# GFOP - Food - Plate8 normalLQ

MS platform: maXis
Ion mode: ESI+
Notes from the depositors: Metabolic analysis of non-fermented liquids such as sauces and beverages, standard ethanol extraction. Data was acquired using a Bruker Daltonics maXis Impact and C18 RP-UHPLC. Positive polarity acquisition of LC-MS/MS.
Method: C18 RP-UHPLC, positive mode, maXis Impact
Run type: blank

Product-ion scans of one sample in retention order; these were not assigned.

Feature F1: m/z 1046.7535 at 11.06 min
89.061, 56 / 95.086, 22 / 97.101, 23 /
123.116, 21 / 133.086, 117 / 137.131, 32 /
144.076, 20 / 166.092, 21 / 177.112, 46 /
195.124, 24 / 239.148, 27 / 245.227, 72 /
263.236, 141 / 264.240, 32 / 265.255, 23 /
283.178, 22 / 289.255, 21 / 307.263, 999 /
308.266, 227 / 309.276, 85 / 311.294, 29 /
325.273, 21 / 327.204, 37 / 351.288, 28 /
592.381, 42 / 592.886, 35 / 877.500, 104 /
878.500, 40 / 1043.051, 58 / 1043.383, 127 /
1043.719, 124 / 1044.054, 131 / 1044.389, 111 /
1044.714, 43 / 1045.059, 42 / 1046.752, 346

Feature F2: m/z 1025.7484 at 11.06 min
89.060, 26 / 95.087, 31 / 133.086, 114 /
177.113, 48 / 195.124, 47 / 239.148, 33 /
245.225, 71 / 263.238, 107 / 283.176, 32 /
283.264, 22 / 307.263, 999 / 308.266, 221 /
309.274, 75 / 341.232, 21 / 351.290, 30 /
833.472, 54 / 834.482, 28 / 877.500, 29 /
1025.744, 318

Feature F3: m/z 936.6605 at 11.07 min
89.060, 44 / 123.117, 21 / 133.086, 113 /
135.116, 22 / 151.101, 28 / 165.092, 40 /
177.113, 40 / 195.125, 31 / 239.151, 36 /
245.226, 76 / 263.237, 129 / 264.238, 37 /
283.177, 31 / 284.198, 51 / 306.207, 34 /
307.264, 999 / 308.265, 215 / 309.275, 42 /
328.225, 28 / 350.234, 21 / 437.228, 25 /
541.371, 22 / 585.394, 25 / 787.514, 28 /
809.524, 22 / 810.504, 45 / 810.999, 29 /
932.652, 36 / 936.657, 330

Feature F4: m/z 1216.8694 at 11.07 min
89.059, 23 / 109.100, 37 / 123.115, 20 /
133.086, 77 / 147.119, 20 / 161.135, 26 /
165.164, 23 / 177.113, 65 / 239.148, 21 /
245.225, 92 / 246.231, 28 / 263.238, 162 /
264.243, 33 / 281.247, 43 / 289.254, 31 /
307.263, 999 / 308.267, 220 / 309.272, 57 /
319.220, 24 / 333.276, 32 / 341.233, 36 /
351.288, 27 / 363.241, 33 / 385.256, 21 /
569.316, 22 / 767.523, 30 / 768.014, 21 /
783.494, 26 / 1007.650, 22 / 1214.371, 20 /
1214.900, 31 / 1216.869, 401

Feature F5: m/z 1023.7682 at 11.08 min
89.060, 39 / 109.101, 30 / 133.086, 104 /
177.111, 38 / 195.123, 43 / 221.139, 23 /
239.149, 34 / 245.226, 71 / 246.230, 20 /
263.237, 96 / 264.238, 25 / 283.175, 28 /
283.261, 21 / 307.263, 999 / 308.267, 243 /
309.275, 80 / 570.370, 30 / 833.457, 41 /
833.487, 41 / 834.470, 24 / 1019.708, 48 /
1020.033, 89 / 1020.372, 88 / 1020.708, 82 /
1021.042, 71 / 1021.379, 35

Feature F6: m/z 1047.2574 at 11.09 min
89.061, 44 / 133.087, 81 / 166.090, 25 /
177.112, 45 / 188.102, 23 / 239.149, 29 /
245.225, 76 / 263.237, 92 / 264.241, 52 /
265.254, 22 / 283.176, 21 / 283.261, 26 /
289.254, 23 / 307.263, 999 / 308.267, 203 /
309.277, 71 / 325.270, 23 / 351.291, 22 /
592.377, 24 / 877.502, 87 / 878.505, 25 /
921.543, 23 / 1043.384, 37 / 1043.718, 115 /
1044.057, 102 / 1044.383, 91 / 1044.724, 57 /
1045.056, 24 / 1045.384, 25 / 1045.729, 24 /
1047.251, 392

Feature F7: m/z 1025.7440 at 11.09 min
89.062, 30 / 95.087, 25 / 109.102, 37 /
133.086, 114 / 177.114, 52 / 195.125, 28 /
239.149, 54 / 245.226, 67 / 263.237, 120 /
264.236, 28 / 283.177, 35 / 283.264, 31 /
306.211, 26 / 307.263, 999 / 308.267, 213 /
309.277, 71 / 351.286, 27 / 570.370, 22 /
833.474, 71 / 834.476, 36 / 1025.742, 296

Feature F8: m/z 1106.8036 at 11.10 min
89.060, 31 / 95.087, 27 / 133.087, 128 /
151.149, 23 / 177.113, 54 / 195.124, 34 /
239.150, 36 / 245.225, 68 / 246.229, 22 /
263.237, 179 / 264.240, 31 / 281.247, 23 /
283.174, 41 / 289.252, 28 / 307.263, 999 /
308.267, 221 / 309.276, 63 / 310.282, 21 /
311.297, 22 / 369.301, 22 / 439.342, 26 /
457.360, 23 / 919.607, 32 / 1009.580, 20 /
1039.589, 33 / 1102.754, 36 / 1103.087, 31 /
1103.433, 34 / 1103.785, 67 / 1104.096, 21 /
1104.290, 105 / 1104.787, 68 / 1105.288, 45 /
1106.812, 279

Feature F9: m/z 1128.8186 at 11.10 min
89.061, 30 / 95.087, 22 / 123.115, 24 /
133.086, 165 / 147.120, 21 / 165.163, 35 /
177.112, 65 / 195.125, 25 / 221.141, 23 /
239.148, 29 / 245.225, 101 / 263.237, 161 /
264.241, 39 / 281.248, 26 / 283.178, 30 /
305.245, 30 / 307.263, 999 / 308.266, 275 /
309.274, 78 / 311.293, 35 / 437.231, 21 /
439.344, 23 / 695.433, 37 / 695.942, 22 /
875.566, 24 / 919.599, 22 / 1083.618, 24 /
1125.803, 34 / 1126.316, 20 / 1126.810, 60 /
1127.104, 20 / 1127.311, 49 / 1128.817, 401

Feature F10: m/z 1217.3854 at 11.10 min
123.116, 24 / 133.086, 53 / 165.163, 21 /
177.113, 43 / 239.148, 23 / 245.226, 82 /
263.236, 140 / 264.240, 34 / 281.246, 29 /
307.263, 999 / 308.267, 226 / 309.272, 42 /
325.273, 21 / 351.287, 46 / 363.243, 38 /
385.258, 24 / 767.522, 26 / 768.030, 26 /
783.488, 21 / 1214.910, 27 / 1215.407, 26 /
1215.854, 155 / 1217.381, 558

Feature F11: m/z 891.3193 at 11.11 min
89.060, 37 / 109.100, 26 / 121.102, 25 /
133.086, 150 / 137.133, 48 / 147.114, 23 /
165.092, 25 / 165.167, 21 / 166.092, 20 /
175.149, 22 / 177.112, 50 / 195.124, 24 /
239.146, 25 / 245.225, 39 / 246.236, 25 /
263.238, 95 / 283.172, 32 / 289.253, 31 /
307.263, 999 / 308.268, 161 / 309.275, 46 /
363.252, 22 / 525.283, 24 / 541.370, 27 /
569.312, 23 / 613.339, 23 / 787.537, 21 /
822.618, 23 / 833.482, 27 / 865.637, 25 /
887.620, 32 / 887.971, 51 / 888.286, 32 /
888.624, 28

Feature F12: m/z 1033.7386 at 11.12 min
89.061, 33 / 109.104, 22 / 123.117, 23 /
133.086, 103 / 177.111, 75 / 239.149, 44 /
245.228, 67 / 263.237, 122 / 283.174, 41 /
283.262, 38 / 307.263, 999 / 308.266, 198 /
309.275, 62 / 310.286, 25 / 327.203, 20 /
333.276, 25 / 335.295, 25 / 351.288, 29 /
877.496, 44 / 1029.378, 25 / 1029.705, 61 /
1030.052, 59 / 1030.388, 38 / 1030.722, 24 /
1031.741, 24 / 1033.745, 110

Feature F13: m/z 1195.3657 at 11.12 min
89.060, 24 / 133.086, 108 / 135.116, 32 /
161.132, 25 / 163.147, 20 / 177.112, 68 /
195.121, 46 / 239.150, 35 / 245.228, 104 /
246.229, 26 / 263.236, 219 / 264.239, 47 /
281.246, 48 / 283.175, 27 / 307.263, 999 /
308.268, 218 / 309.275, 66 / 333.279, 29 /
351.290, 33 / 761.482, 24 / 761.974, 26 /
762.480, 33 / 783.993, 20 / 919.600, 21 /
963.627, 21 / 1095.699, 31 / 1192.356, 21 /
1192.897, 32 / 1193.376, 27 / 1193.836, 297 /
1195.367, 543

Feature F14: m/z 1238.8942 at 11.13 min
89.060, 34 / 111.117, 24 / 133.086, 142 /
149.134, 22 / 177.112, 62 / 179.144, 27 /
179.179, 22 / 181.160, 22 / 195.122, 35 /
239.149, 102 / 245.227, 124 / 263.237, 197 /
264.243, 54 / 281.249, 28 / 283.174, 58 /
307.263, 999 / 308.267, 211 / 309.275, 49 /
325.276, 20 / 327.201, 29 / 333.282, 24 /
351.291, 36 / 1051.673, 30 / 1227.785, 21 /
1235.858, 22 / 1236.403, 33 / 1236.871, 32 /
1236.931, 28 / 1238.885, 442

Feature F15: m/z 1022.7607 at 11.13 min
89.061, 33 / 109.102, 23 / 133.088, 96 /
166.092, 27 / 177.114, 66 / 188.103, 23 /
195.124, 31 / 239.151, 33 / 245.225, 85 /
263.238, 116 / 264.239, 25 / 283.172, 37 /
283.265, 27 / 289.254, 20 / 307.263, 999 /
308.267, 206 / 309.277, 103 / 328.222, 22 /
569.312, 22 / 570.366, 35 / 833.463, 48 /
1018.764, 21 / 1019.270, 48 / 1019.702, 81 /
1019.778, 29 / 1020.038, 123 / 1020.372, 139 /
1020.709, 113 / 1021.044, 72

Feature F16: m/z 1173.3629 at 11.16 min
89.058, 23 / 109.102, 32 / 121.103, 22 /
123.119, 31 / 133.086, 113 / 151.102, 24 /
151.148, 30 / 165.164, 22 / 177.110, 50 /
195.123, 32 / 239.152, 26 / 245.227, 85 /
246.233, 20 / 263.238, 200 / 264.242, 49 /
281.250, 32 / 283.178, 41 / 305.246, 21 /
307.263, 999 / 308.267, 228 / 309.275, 40 /
311.299, 28 / 325.273, 20 / 351.287, 29 /
739.968, 31 / 740.463, 31 / 1007.648, 21 /
1051.666, 28 / 1170.821, 33 / 1171.346, 34 /
1171.686, 35 / 1171.820, 291 / 1173.348, 467

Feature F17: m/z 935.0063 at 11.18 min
89.063, 36 / 109.099, 37 / 123.118, 33 /
133.085, 151 / 147.119, 31 / 151.099, 35 /
151.152, 31 / 161.133, 33 / 165.164, 29 /
177.114, 86 / 189.166, 29 / 195.125, 43 /
239.147, 65 / 245.223, 113 / 246.226, 29 /
263.238, 143 / 264.241, 35 / 283.175, 57 /
306.211, 37 / 307.264, 999 / 308.267, 256 /
309.277, 64 / 328.220, 30 / 328.726, 34 /
350.242, 32 / 351.294, 42 / 603.531, 36 /
810.493, 41 / 810.986, 45 / 930.985, 39 /
931.114, 34 / 931.637, 117 / 931.983, 87 /
932.321, 76 / 932.643, 60 / 933.332, 30

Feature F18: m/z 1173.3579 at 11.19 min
89.059, 21 / 123.115, 25 / 133.089, 79 /
135.116, 23 / 137.131, 28 / 147.119, 21 /
165.163, 32 / 177.113, 44 / 195.122, 24 /
239.152, 42 / 245.229, 104 / 263.237, 179 /
264.239, 43 / 281.251, 21 / 289.254, 26 /
307.204, 31 / 307.263, 999 / 308.267, 266 /
309.275, 82 / 311.301, 24 / 351.290, 41 /
369.304, 33 / 739.464, 31 / 739.959, 23 /
740.467, 22 / 1051.673, 30 / 1052.664, 20 /
1095.698, 28 / 1169.827, 25 / 1170.855, 30 /
1171.321, 22 / 1171.667, 37 / 1171.825, 321 /
1173.354, 559

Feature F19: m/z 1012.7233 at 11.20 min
89.061, 37 / 95.084, 26 / 133.086, 145 /
135.118, 24 / 147.117, 24 / 161.134, 27 /
177.112, 57 / 195.125, 55 / 239.149, 32 /
245.227, 53 / 263.237, 129 / 264.239, 29 /
283.175, 36 / 289.253, 20 / 307.263, 999 /
308.266, 270 / 309.276, 94 / 310.287, 23 /
325.279, 21 / 333.279, 21 / 833.477, 39 /
834.474, 23 / 1009.698, 36 / 1010.028, 44 /
1010.362, 49 / 1010.704, 48 / 1011.018, 20 /
1012.737, 110

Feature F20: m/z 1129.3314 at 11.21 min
89.061, 31 / 121.102, 24 / 133.087, 129 /
147.117, 24 / 151.103, 24 / 165.164, 22 /
175.146, 20 / 177.113, 35 / 179.140, 22 /
221.138, 26 / 239.146, 22 / 245.226, 92 /
246.227, 29 / 263.237, 143 / 264.240, 45 /
281.253, 25 / 283.175, 32 / 305.241, 24 /
307.263, 999 / 308.265, 258 / 309.274, 78 /
310.283, 26 / 311.295, 43 / 327.201, 26 /
333.284, 21 / 351.289, 30 / 695.941, 43 /
1083.629, 33 / 1084.619, 28 / 1125.807, 42 /
1126.302, 25 / 1126.793, 57 / 1127.322, 59 /
1127.670, 26 / 1127.800, 316 / 1129.324, 371

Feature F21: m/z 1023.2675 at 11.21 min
89.061, 42 / 109.103, 35 / 133.086, 107 /
144.074, 25 / 149.133, 21 / 165.165, 21 /
177.113, 53 / 195.122, 46 / 239.149, 39 /
245.227, 79 / 263.238, 140 / 265.253, 28 /
283.173, 38 / 283.264, 25 / 307.263, 999 /
308.267, 248 / 309.276, 76 / 310.282, 21 /
311.295, 20 / 327.203, 24 / 351.293, 22 /
570.367, 39 / 787.511, 24 / 833.475, 85 /
834.476, 27 / 877.502, 25 / 1019.248, 27 /
1019.698, 98 / 1020.039, 104 / 1020.369, 178 /
1020.707, 131 / 1021.044, 79 / 1021.371, 26 /
1021.708, 24

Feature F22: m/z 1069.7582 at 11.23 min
89.059, 22 / 133.085, 105 / 144.077, 25 /
177.112, 53 / 188.105, 24 / 195.125, 21 /
221.138, 23 / 239.150, 31 / 245.226, 90 /
263.236, 146 / 264.241, 30 / 283.177, 51 /
283.263, 32 / 289.253, 20 / 307.263, 999 /
308.267, 213 / 309.276, 127 / 311.296, 21 /
325.275, 29 / 614.402, 23 / 921.527, 60 /
922.522, 25 / 1066.290, 21 / 1067.286, 30 /
1067.402, 29 / 1067.755, 22 / 1069.770, 288

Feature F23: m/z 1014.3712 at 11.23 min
89.061, 39 / 97.104, 21 / 109.101, 22 /
123.118, 23 / 133.086, 82 / 177.111, 46 /
195.121, 31 / 239.152, 29 / 245.226, 79 /
263.235, 103 / 264.243, 27 / 283.174, 28 /
283.265, 22 / 289.248, 27 / 307.262, 999 /
308.267, 262 / 309.281, 88 / 351.289, 26 /
833.457, 20 / 1010.369, 20 / 1011.731, 152 /
1012.231, 153 / 1012.738, 129 / 1014.370, 161

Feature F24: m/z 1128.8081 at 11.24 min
89.061, 53 / 123.117, 21 / 133.086, 70 /
161.131, 23 / 163.149, 33 / 177.110, 75 /
195.124, 29 / 245.224, 78 / 263.236, 142 /
264.240, 29 / 281.252, 23 / 305.248, 21 /
307.263, 999 / 308.267, 208 / 309.277, 49 /
311.294, 33 / 325.272, 24 / 333.277, 21 /
695.433, 31 / 695.942, 30 / 1083.598, 32 /
1084.612, 26 / 1125.796, 22 / 1126.303, 30 /
1126.805, 37 / 1127.307, 50 / 1128.812, 380

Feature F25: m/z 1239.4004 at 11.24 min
89.062, 44 / 109.105, 20 / 125.130, 20 /
133.086, 140 / 137.134, 26 / 175.151, 37 /
177.112, 71 / 195.125, 47 / 239.150, 92 /
245.224, 76 / 246.233, 23 / 263.237, 161 /
264.238, 34 / 281.248, 32 / 283.175, 50 /
284.182, 20 / 289.252, 37 / 307.264, 999 /
308.267, 244 / 309.278, 55 / 325.274, 21 /
327.198, 35 / 333.275, 37 / 351.289, 29 /
369.301, 23 / 439.342, 23 / 1007.652, 24 /
1051.678, 23 / 1095.694, 23 / 1096.714, 27 /
1139.719, 22 / 1236.405, 29 / 1236.916, 67 /
1237.417, 45 / 1237.863, 178 / 1239.394, 711

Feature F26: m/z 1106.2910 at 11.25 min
95.086, 23 / 133.088, 74 / 177.111, 48 /
179.142, 24 / 188.102, 28 / 239.152, 22 /
245.226, 80 / 263.237, 145 / 264.238, 34 /
283.179, 20 / 307.263, 999 / 308.268, 221 /
309.275, 68 / 311.292, 24 / 673.426, 22 /
1102.422, 36 / 1102.755, 67 / 1103.088, 40 /
1103.413, 36 / 1103.776, 91 / 1104.096, 24 /
1104.289, 107 / 1106.286, 232

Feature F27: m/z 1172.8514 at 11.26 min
109.102, 28 / 133.089, 85 / 163.150, 21 /
175.152, 25 / 177.113, 56 / 179.180, 24 /
195.125, 25 / 239.148, 41 / 245.225, 109 /
263.236, 227 / 264.241, 42 / 307.264, 999 /
308.266, 229 / 309.276, 79 / 311.294, 30 /
325.276, 46 / 351.290, 46 / 369.300, 23 /
613.345, 22 / 739.463, 35 / 739.969, 26 /
740.474, 32 / 1051.673, 31 / 1095.693, 22 /
1170.355, 21 / 1170.844, 34 / 1171.338, 51 /
1172.837, 454

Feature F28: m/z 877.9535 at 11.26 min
89.061, 33 / 95.086, 42 / 109.102, 77 /
133.085, 151 / 138.064, 32 / 149.129, 34 /
165.092, 999 / 166.095, 54 / 177.114, 79 /
195.121, 32 / 245.226, 132 / 263.238, 159 /
264.244, 38 / 283.177, 41 / 284.197, 57 /
307.263, 968 / 308.268, 224 / 309.274, 37 /
327.203, 35 / 341.234, 39 / 428.362, 177 /
429.372, 490 / 430.374, 145 / 431.384, 45 /
446.383, 49 / 447.381, 68 / 451.356, 39 /
541.362, 40 / 722.440, 46 / 729.412, 54 /
729.915, 38 / 789.443, 34 / 790.441, 31 /
833.476, 31 / 874.794, 32 / 877.956, 717

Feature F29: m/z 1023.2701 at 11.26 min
89.061, 50 / 95.086, 31 / 123.119, 21 /
133.086, 112 / 147.116, 22 / 149.134, 25 /
177.111, 42 / 195.122, 38 / 239.152, 39 /
245.227, 68 / 263.237, 125 / 283.177, 32 /
307.217, 30 / 307.263, 999 / 308.267, 214 /
309.273, 45 / 311.295, 21 / 327.200, 21 /
351.292, 22 / 570.363, 23 / 570.869, 33 /
833.468, 80 / 834.471, 31 / 877.497, 21 /
1019.704, 120 / 1020.033, 128 / 1020.377, 124 /
1020.705, 95 / 1021.046, 91 / 1021.371, 40

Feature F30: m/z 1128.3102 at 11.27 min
97.102, 20 / 133.086, 70 / 151.098, 22 /
163.151, 21 / 177.114, 41 / 179.178, 23 /
195.122, 46 / 239.150, 27 / 245.225, 98 /
263.237, 163 / 264.243, 47 / 283.178, 21 /
289.253, 23 / 307.264, 999 / 308.267, 225 /
309.275, 80 / 311.296, 30 / 351.293, 23 /
525.288, 23 / 695.442, 44 / 695.934, 21 /
963.611, 21 / 1083.618, 33 / 1125.790, 49 /
1126.304, 25 / 1126.808, 68 / 1128.298, 357
